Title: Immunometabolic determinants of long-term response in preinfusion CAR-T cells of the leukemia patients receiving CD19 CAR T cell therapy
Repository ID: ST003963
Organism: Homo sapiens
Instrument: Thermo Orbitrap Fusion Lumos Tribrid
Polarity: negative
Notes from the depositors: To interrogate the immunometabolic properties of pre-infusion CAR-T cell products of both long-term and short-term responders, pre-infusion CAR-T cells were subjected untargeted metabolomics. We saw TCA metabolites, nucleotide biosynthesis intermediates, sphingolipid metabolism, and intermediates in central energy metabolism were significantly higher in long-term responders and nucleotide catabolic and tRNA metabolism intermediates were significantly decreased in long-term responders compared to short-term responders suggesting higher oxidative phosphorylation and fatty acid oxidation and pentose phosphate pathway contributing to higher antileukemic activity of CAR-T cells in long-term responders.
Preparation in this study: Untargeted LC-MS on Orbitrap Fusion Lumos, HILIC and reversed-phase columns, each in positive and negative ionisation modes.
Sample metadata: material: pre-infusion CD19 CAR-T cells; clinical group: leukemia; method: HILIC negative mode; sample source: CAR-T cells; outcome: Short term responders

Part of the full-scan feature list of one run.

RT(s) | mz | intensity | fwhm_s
846 | 178.292 | 3.7e4 | 7
847 | 202.058 | 1.2e5 | 11
847 | 91.030 | 1.4e5 | 59
849 | 201.686 | 8.5e4 | 7
850 | 243.087 | 3.3e4 | 12
852 | 112.989 | 1.2e5 | 4
852 | 116.934 | 3.3e4 | 6
852 | 112.990 | 1.0e5 | 4
852 | 116.934 | 3.7e4 | 8
852 | 288.002 | 3.1e4 | 4
856 | 182.009 | 2.8e4 | 9
857 | 202.057 | 1.4e5 | 6
857 | 131.035 | 9.9e4 | 192
858 | 202.026 | 2.9e4 | 4
858 | 116.934 | 2.8e4 | 3
858 | 112.989 | 9.9e4 | 6
858 | 155.009 | 3.3e4 | 13
860 | 239.059 | 2.8e4 | 53
861 | 112.990 | 6.7e4 | 8
861 | 116.934 | 3.5e4 | 7
861 | 171.066 | 9.0e4 | 225
863 | 169.062 | 2.9e4 | 22
864 | 202.109 | 3.6e4 | 4
864 | 201.352 | 5.1e4 | 46
865 | 202.106 | 6.0e4 | 25
865 | 125.900 | 3.5e4 | 6
865 | 106.041 | 7.9e4 | 3
865 | 256.191 | 2.9e4 | 13
866 | 202.112 | 3.7e4 | 4
866 | 281.997 | 2.9e4 | 8
867 | 202.038 | 5.4e4 | 3
867 | 112.981 | 3.9e4 | 4
868 | 325.184 | 1.8e5 | 104
868 | 202.046 | 8.2e4 | 14
868 | 202.116 | 3.4e4 | 23
869 | 103.015 | 2.8e4 | 62
869 | 201.682 | 8.2e4 | 13
869 | 157.062 | 2.8e4 | 20
870 | 116.934 | 3.9e4 | 10
871 | 93.035 | 2.9e4 | 15
